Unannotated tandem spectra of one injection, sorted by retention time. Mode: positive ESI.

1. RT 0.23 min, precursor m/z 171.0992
Tall (above 33% of base peak): 148.977,130.966
Medium (8-33%): 171.099,125.961,107.950,89.940
Short (below 8%): 89.071,88.953,72.938,71.930

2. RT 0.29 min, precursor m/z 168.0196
Tall (above 33% of base peak): 150.951,134.956,108.016,79.022,78.014,62.990
Medium (8-33%): 152.966,144.988,138.018,61.011

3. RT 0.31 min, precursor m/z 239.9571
Tall (above 33% of base peak): 179.954,162.951,109.014,62.019,61.011
Medium (8-33%): 239.957,180.984,180.962,163.959,84.960

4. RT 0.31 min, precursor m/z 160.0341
Tall (above 33% of base peak): 82.021,81.017,80.025,79.022
Medium (8-33%): 80.021
Short (below 8%): 118.001,65.994,63.998

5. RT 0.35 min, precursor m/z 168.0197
Tall (above 33% of base peak): 150.951,134.956,108.016,79.022,78.014,62.990
Medium (8-33%): 152.966,144.988,138.018,61.011

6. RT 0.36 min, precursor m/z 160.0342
Tall (above 33% of base peak): 82.021,81.017,80.025,79.022
Medium (8-33%): 80.021
Short (below 8%): 65.994,63.998

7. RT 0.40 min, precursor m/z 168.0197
Tall (above 33% of base peak): 150.951,134.956,108.016,79.022,78.014,62.990
Medium (8-33%): 152.966,144.988,138.018,61.011

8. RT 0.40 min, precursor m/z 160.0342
Tall (above 33% of base peak): 82.021,81.017,80.025,79.022
Medium (8-33%): 80.021
Short (below 8%): 65.994,63.998

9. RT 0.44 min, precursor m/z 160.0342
Tall (above 33% of base peak): 82.021,81.017,80.025,79.022
Medium (8-33%): 80.021
Short (below 8%): 65.994,63.998

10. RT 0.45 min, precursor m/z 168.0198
Tall (above 33% of base peak): 150.951,134.956,108.016,79.022,78.014,62.990
Medium (8-33%): 152.966,144.988,138.018,61.011

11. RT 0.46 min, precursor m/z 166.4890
Tall (above 33% of base peak): 79.022,78.014,62.990
Medium (8-33%): 150.951,148.956,134.956,132.961,114.986,62.019,61.011

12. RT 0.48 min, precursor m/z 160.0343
Tall (above 33% of base peak): 82.021,81.017,80.025,79.022
Medium (8-33%): 80.021
Short (below 8%): 65.994,63.998

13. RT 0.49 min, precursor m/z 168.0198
Tall (above 33% of base peak): 150.951,134.956,79.021,78.014,62.990
Medium (8-33%): 152.966,144.988,138.018,108.016,61.011

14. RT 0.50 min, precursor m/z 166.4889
Tall (above 33% of base peak): 79.022,78.014,62.991
Medium (8-33%): 150.951,148.956,143.990,134.956,132.961,62.019,61.011

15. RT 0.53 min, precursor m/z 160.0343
Tall (above 33% of base peak): 82.021,81.017,80.025,79.022
Medium (8-33%): 80.021
Short (below 8%): 65.994,63.998

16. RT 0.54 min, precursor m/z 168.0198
Tall (above 33% of base peak): 150.951,134.956,79.022,78.014,62.991
Medium (8-33%): 152.966,144.988,114.986,108.016,61.011

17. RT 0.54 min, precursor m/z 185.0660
Tall (above 33% of base peak): 107.052,79.022,78.014,65.006
Medium (8-33%): 154.993,153.959,145.987,124.991,62.991,62.019

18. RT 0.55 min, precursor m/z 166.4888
Tall (above 33% of base peak): 79.022,78.014,62.990
Medium (8-33%): 150.951,148.956,143.990,134.956,132.961,62.019,61.011

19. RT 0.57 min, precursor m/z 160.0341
Tall (above 33% of base peak): 82.021,81.017,80.025,79.022
Medium (8-33%): 80.021
Short (below 8%): 65.994,63.998

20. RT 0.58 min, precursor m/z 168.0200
Tall (above 33% of base peak): 150.951,134.956,79.022,78.014,62.991
Medium (8-33%): 152.967,144.988,114.986,108.016,61.011

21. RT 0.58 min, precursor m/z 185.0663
Tall (above 33% of base peak): 107.053
Medium (8-33%): 79.022,78.014,65.006
Short (below 8%): 154.993,153.959,145.987,124.991,62.991,62.019

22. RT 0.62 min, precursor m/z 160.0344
Tall (above 33% of base peak): 82.021,81.017,80.025,79.022
Medium (8-33%): 80.021
Short (below 8%): 118.001,65.994,63.998

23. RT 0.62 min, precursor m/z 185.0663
Tall (above 33% of base peak): 107.053
Medium (8-33%): 154.993,153.960,145.987,124.992,79.022,78.014,65.006,62.019
Short (below 8%): 62.991

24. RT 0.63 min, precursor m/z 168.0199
Tall (above 33% of base peak): 150.951,134.956,79.022,78.014,62.991
Medium (8-33%): 152.967,144.988,114.986,108.017,61.011

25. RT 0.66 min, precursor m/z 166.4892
Tall (above 33% of base peak): 79.022,78.014,62.991
Medium (8-33%): 150.951,148.956,134.956,132.960,114.986,62.019,61.011

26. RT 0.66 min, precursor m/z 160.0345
Tall (above 33% of base peak): 82.021,81.017,80.025,79.022
Medium (8-33%): 80.021
Short (below 8%): 118.001,65.994,63.998

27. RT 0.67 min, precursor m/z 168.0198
Tall (above 33% of base peak): 150.951,134.956,79.022,78.014,62.991
Medium (8-33%): 152.967,144.988,123.991,108.016,61.011

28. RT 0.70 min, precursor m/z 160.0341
Tall (above 33% of base peak): 82.021,81.017,80.025,79.022
Medium (8-33%): 80.021
Short (below 8%): 65.994,63.998

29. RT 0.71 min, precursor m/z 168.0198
Tall (above 33% of base peak): 150.951,134.956,79.022,78.014,62.991
Medium (8-33%): 152.967,144.988,138.018,108.016,61.011

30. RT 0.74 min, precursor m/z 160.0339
Tall (above 33% of base peak): 82.021,81.017,80.025,79.022
Medium (8-33%): 80.021
Short (below 8%): 118.002,65.994,63.998

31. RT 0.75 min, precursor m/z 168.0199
Tall (above 33% of base peak): 150.951,134.956,79.022,78.014,62.991
Medium (8-33%): 152.967,144.988,114.986,108.017,61.011

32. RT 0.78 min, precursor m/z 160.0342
Tall (above 33% of base peak): 82.021,81.017,80.025,79.022
Medium (8-33%): 80.021
Short (below 8%): 118.002,65.994,63.998

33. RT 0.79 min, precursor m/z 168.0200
Tall (above 33% of base peak): 150.951,134.956,108.016,79.022,78.014,62.991
Medium (8-33%): 152.967,144.988,138.018,61.011

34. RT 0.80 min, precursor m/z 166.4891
Tall (above 33% of base peak): 79.022,78.014,62.990
Medium (8-33%): 150.951,148.956,134.955,132.960,114.986,62.019,61.011

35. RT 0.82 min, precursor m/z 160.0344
Tall (above 33% of base peak): 82.021,81.017,80.025,79.022
Medium (8-33%): 80.021
Short (below 8%): 118.001,65.994,63.998

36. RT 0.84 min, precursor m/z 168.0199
Tall (above 33% of base peak): 150.951,134.956,108.017,79.022,78.014,62.991
Medium (8-33%): 152.967,144.988,138.018,61.011

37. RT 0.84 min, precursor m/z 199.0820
Tall (above 33% of base peak): 121.068,65.006
Medium (8-33%): 57.071
Short (below 8%): 92.009,79.022

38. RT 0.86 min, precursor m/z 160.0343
Tall (above 33% of base peak): 82.021,81.017,80.025,79.022
Medium (8-33%): 80.021
Short (below 8%): 118.001,65.994,63.998

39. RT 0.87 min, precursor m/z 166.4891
Tall (above 33% of base peak): 79.022,78.014,62.991
Medium (8-33%): 150.951,132.961,124.990,114.986,73.065,62.019,61.011

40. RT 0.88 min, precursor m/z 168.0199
Tall (above 33% of base peak): 150.951,134.956,108.016,79.022,78.014,62.991
Medium (8-33%): 152.966,144.988,138.018,61.011

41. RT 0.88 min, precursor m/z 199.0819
Tall (above 33% of base peak): 121.068,57.070
Medium (8-33%): 65.006
Short (below 8%): 92.007,79.021

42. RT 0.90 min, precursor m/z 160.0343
Tall (above 33% of base peak): 82.021,81.017,80.025,79.022
Medium (8-33%): 80.021
Short (below 8%): 118.001,108.996,92.009,65.994,63.998

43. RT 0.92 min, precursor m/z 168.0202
Tall (above 33% of base peak): 150.951,134.956,108.017,79.022,78.014,62.991
Medium (8-33%): 152.967,144.988,138.018,61.011

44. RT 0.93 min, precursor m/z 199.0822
Tall (above 33% of base peak): 121.068,57.071
Medium (8-33%): 65.006
Short (below 8%): 79.022

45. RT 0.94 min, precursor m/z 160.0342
Tall (above 33% of base peak): 82.021,81.017,80.025,79.022
Medium (8-33%): 80.021
Short (below 8%): 118.002,65.994,63.998

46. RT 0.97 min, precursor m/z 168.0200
Tall (above 33% of base peak): 150.951,134.956,108.016,79.022,78.014,62.991
Medium (8-33%): 152.966,144.988,138.018,61.011

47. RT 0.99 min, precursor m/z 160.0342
Tall (above 33% of base peak): 82.021,81.017,80.025,79.022
Medium (8-33%): 80.021
Short (below 8%): 118.001,116.005,65.994,63.998

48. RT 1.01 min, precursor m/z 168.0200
Tall (above 33% of base peak): 150.951,134.956,108.016,79.021,78.014,62.990
Medium (8-33%): 152.966,144.987,138.018,61.011

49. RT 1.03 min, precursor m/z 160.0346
Tall (above 33% of base peak): 82.021,81.017,80.025,79.022
Medium (8-33%): 80.021
Short (below 8%): 118.001,117.003,116.005,65.994,63.998

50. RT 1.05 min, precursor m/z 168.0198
Tall (above 33% of base peak): 150.951,134.956,108.016,79.021,78.014,62.990
Medium (8-33%): 152.966,144.988,138.018,61.011

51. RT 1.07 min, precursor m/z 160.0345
Tall (above 33% of base peak): 82.021,81.017,80.025,79.022
Medium (8-33%): 118.001,80.021
Short (below 8%): 92.007,65.994,63.998

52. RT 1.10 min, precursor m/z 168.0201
Tall (above 33% of base peak): 150.951,134.956,108.016,79.022,78.014,62.991
Medium (8-33%): 152.967,144.988,138.018,61.011

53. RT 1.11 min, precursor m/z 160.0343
Tall (above 33% of base peak): 82.021,81.017,80.025,79.022
Medium (8-33%): 80.021
Short (below 8%): 118.001,116.005,108.996,65.994,63.998

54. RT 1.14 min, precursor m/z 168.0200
Tall (above 33% of base peak): 150.951,134.956,108.017,79.022,78.014,62.991
Medium (8-33%): 152.967,144.988,138.018,61.011

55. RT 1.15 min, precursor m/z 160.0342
Tall (above 33% of base peak): 82.021,81.017,80.025,79.022
Medium (8-33%): 118.001,80.021
Short (below 8%): 116.005,108.996,65.994,63.998

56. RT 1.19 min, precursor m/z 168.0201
Tall (above 33% of base peak): 150.951,134.956,108.017,79.022,78.014,62.991
Medium (8-33%): 152.967,144.988,138.018,61.011

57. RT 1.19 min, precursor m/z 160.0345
Tall (above 33% of base peak): 82.021,81.017,80.025,79.022
Medium (8-33%): 118.001,116.005,80.021
Short (below 8%): 117.003,108.996,63.998

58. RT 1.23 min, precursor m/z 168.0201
Tall (above 33% of base peak): 150.951,134.956,108.016,79.022,78.014,62.991
Medium (8-33%): 152.967,144.988,138.018,61.011

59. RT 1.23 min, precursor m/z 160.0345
Tall (above 33% of base peak): 82.021,81.017,80.025,79.022
Medium (8-33%): 118.002,116.005,80.021
Short (below 8%): 72.081,65.994,63.998

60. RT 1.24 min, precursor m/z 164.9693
Tall (above 33% of base peak): 150.951,144.988,123.991,114.986,79.022,62.019
Medium (8-33%): 152.930,134.920,92.007,84.960

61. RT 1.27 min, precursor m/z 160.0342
Tall (above 33% of base peak): 82.021,81.017,80.025,79.022
Medium (8-33%): 118.001,116.005,80.021
Short (below 8%): 113.963,108.996,92.008

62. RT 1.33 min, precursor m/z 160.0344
Tall (above 33% of base peak): 82.021,81.017,80.025,79.022
Medium (8-33%): 118.002,116.005,80.021
Short (below 8%): 113.964,107.000,63.998

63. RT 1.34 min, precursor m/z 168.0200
Tall (above 33% of base peak): 150.951,138.018,134.956,108.017,79.022,78.014,62.991
Medium (8-33%): 144.988,114.986,61.011

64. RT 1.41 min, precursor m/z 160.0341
Tall (above 33% of base peak): 82.020,81.017,80.025,79.021
Medium (8-33%): 118.001,116.005,80.021
Short (below 8%): 108.996,106.999,92.007

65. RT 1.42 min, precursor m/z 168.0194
Tall (above 33% of base peak): 150.950,138.018,134.955,108.016,79.021,78.014,62.990
Medium (8-33%): 152.966,144.987,61.011

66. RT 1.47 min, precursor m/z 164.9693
Tall (above 33% of base peak): 150.951,123.991,114.986,84.960,79.022,62.019
Medium (8-33%): 144.988,134.920,102.970,92.007

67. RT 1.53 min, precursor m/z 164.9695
Tall (above 33% of base peak): 144.988,123.991,114.986,84.960,79.022,62.019
Medium (8-33%): 150.951,134.920,86.965,86.956

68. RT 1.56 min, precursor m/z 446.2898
Tall (above 33% of base peak): 446.289
Medium (8-33%): 410.925,344.221,92.007,85.962
Short (below 8%): 354.683,337.335,143.878,59.959,59.913

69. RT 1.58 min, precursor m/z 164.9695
Tall (above 33% of base peak): 150.951,123.991,114.986,84.960,79.022,62.019
Medium (8-33%): 144.988,134.920,102.970,92.008

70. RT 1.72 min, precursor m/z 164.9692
Tall (above 33% of base peak): 150.951,123.991,114.986,84.960,79.022,62.019
Medium (8-33%): 152.929,144.988,134.920,86.964

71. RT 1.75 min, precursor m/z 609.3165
Tall (above 33% of base peak): 609.316
Medium (8-33%): 577.292,202.049
Short (below 8%): 173.190,58.066

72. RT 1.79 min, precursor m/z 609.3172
Tall (above 33% of base peak): 609.316
Medium (8-33%): 577.289,202.050
Short (below 8%): 191.091,170.790,118.838,92.008,73.910,51.021

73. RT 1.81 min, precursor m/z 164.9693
Tall (above 33% of base peak): 150.951,144.987,123.991,114.986,84.960,79.021,62.019
Medium (8-33%): 134.919,102.971,86.956

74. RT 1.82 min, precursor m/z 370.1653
Tall (above 33% of base peak): 250.938,232.928
Medium (8-33%): 370.165,292.931,214.917,188.071,186.923,158.928,92.006,84.960

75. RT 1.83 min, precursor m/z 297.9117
Tall (above 33% of base peak): 121.065
Medium (8-33%): 192.962
Short (below 8%): 237.959,237.908,220.905,160.804,92.009,92.005,84.960,53.019

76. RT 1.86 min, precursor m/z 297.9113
Tall (above 33% of base peak): 121.064
Medium (8-33%): 237.960,237.908,192.961,92.006
Short (below 8%): 238.915,125.061,104.110,84.960,56.941

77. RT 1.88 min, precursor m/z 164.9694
Tall (above 33% of base peak): 123.991,114.986,84.960,79.022,62.019
Medium (8-33%): 150.951,144.988,134.919,86.964,86.956

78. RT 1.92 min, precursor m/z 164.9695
Tall (above 33% of base peak): 123.991,114.986,84.960,79.022,62.019
Medium (8-33%): 150.951,144.988,92.009,92.004,86.956

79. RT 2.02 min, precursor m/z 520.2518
Tall (above 33% of base peak): 520.250
Medium (8-33%): 502.241,92.009
Short (below 8%): 92.004,50.978

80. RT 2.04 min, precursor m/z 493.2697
Tall (above 33% of base peak): 493.270
Medium (8-33%): 374.232,92.008
Short (below 8%): 349.773,117.952

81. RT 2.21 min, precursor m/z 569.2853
Tall (above 33% of base peak): 569.286
Medium (8-33%): 450.250,120.044,92.005
Short (below 8%): 547.156,448.862,432.233,418.224,108.080,92.011

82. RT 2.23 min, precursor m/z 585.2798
Tall (above 33% of base peak): 585.279,567.270,120.044
Medium (8-33%): 475.224,324.158,306.149
Short (below 8%): 398.195,326.138,92.011,92.005

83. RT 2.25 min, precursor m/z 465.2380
Tall (above 33% of base peak): 465.238,120.044,92.008
Medium (8-33%): 433.211,264.137
Short (below 8%): 319.044,119.966

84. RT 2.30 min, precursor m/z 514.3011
Tall (above 33% of base peak): 514.299
Medium (8-33%): 482.272,92.006,58.066
Short (below 8%): 496.288,465.288,464.262,450.244,432.239,393.949

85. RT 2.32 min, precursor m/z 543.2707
Tall (above 33% of base peak): 493.233,120.044
Medium (8-33%): 543.273,525.257,92.008
Short (below 8%): 465.990,270.045,75.044,70.078,66.907

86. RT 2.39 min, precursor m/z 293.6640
Tall (above 33% of base peak): 132.044,120.044
Medium (8-33%): 269.152,92.050
Short (below 8%): 150.055,134.060,75.045,65.039,58.066

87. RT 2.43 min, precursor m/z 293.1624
Tall (above 33% of base peak): 132.044,120.044
Medium (8-33%): 268.144,92.050
Short (below 8%): 277.149,269.152,150.055,134.060,121.048

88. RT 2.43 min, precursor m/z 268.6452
Tall (above 33% of base peak): 132.044,120.044
Medium (8-33%): 150.055
Short (below 8%): 133.048,105.034,104.050,95.049,92.050

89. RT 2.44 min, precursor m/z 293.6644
Tall (above 33% of base peak): 132.044,120.044
Medium (8-33%): 269.151,92.050
Short (below 8%): 150.055,134.060,75.045

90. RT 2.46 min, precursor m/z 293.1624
Tall (above 33% of base peak): 132.044,120.044
Medium (8-33%): 269.152,268.144,92.050
Short (below 8%): 150.055,134.060,133.048,121.048,92.007

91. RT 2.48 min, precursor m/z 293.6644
Tall (above 33% of base peak): 132.044,120.044
Medium (8-33%): 269.151,92.050
Short (below 8%): 278.157,150.055,134.060,75.045,65.039,58.066

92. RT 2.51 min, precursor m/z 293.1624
Tall (above 33% of base peak): 120.044
Medium (8-33%): 268.143,232.928,132.044,92.050
Short (below 8%): 269.151,250.939,158.928,150.055,121.048

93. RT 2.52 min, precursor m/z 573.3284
Tall (above 33% of base peak): 120.044
Medium (8-33%): 555.271,75.045
Short (below 8%): 556.276,523.240,322.144,294.150,134.061,108.081,92.050

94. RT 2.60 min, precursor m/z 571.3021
Tall (above 33% of base peak): 571.302,120.045
Medium (8-33%): 553.293,92.009
Short (below 8%): 521.272,384.217,320.657,300.701,92.004

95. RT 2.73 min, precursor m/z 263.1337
Tall (above 33% of base peak): 120.044
Medium (8-33%): 101.003,92.011,92.005
Short (below 8%): 171.925,77.071,65.994

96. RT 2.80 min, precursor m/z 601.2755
Tall (above 33% of base peak): 120.044
Medium (8-33%): 583.265
Short (below 8%): 125.041,92.009

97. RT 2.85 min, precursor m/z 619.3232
Tall (above 33% of base peak): 619.324,120.045
Medium (8-33%): 601.310,569.295,92.007
Short (below 8%): 600.481,579.120,555.270,410.233,151.199

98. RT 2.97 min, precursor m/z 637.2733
Tall (above 33% of base peak): 637.272,577.250
Medium (8-33%): 92.009
Short (below 8%): 545.222,202.166,126.881,125.830

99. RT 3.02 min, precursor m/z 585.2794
Tall (above 33% of base peak): 120.044,92.009,75.044
Medium (8-33%): 503.214,468.130,434.253,338.173,92.003,88.015

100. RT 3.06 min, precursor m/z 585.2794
Tall (above 33% of base peak): 416.207,120.044
Medium (8-33%): 466.279,396.310,114.949,75.045
Short (below 8%): 77.921,59.924,59.084

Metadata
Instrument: LTQ Orbitrap
Sample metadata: material: pure plant-isolated natural compound; run type: standard; method: positive mode, LTQ Orbitrap
Study: MSMS-Chooser-[PF017811-01]
Keywords: Natural Products, Plant isolated compounds, Pure compounds
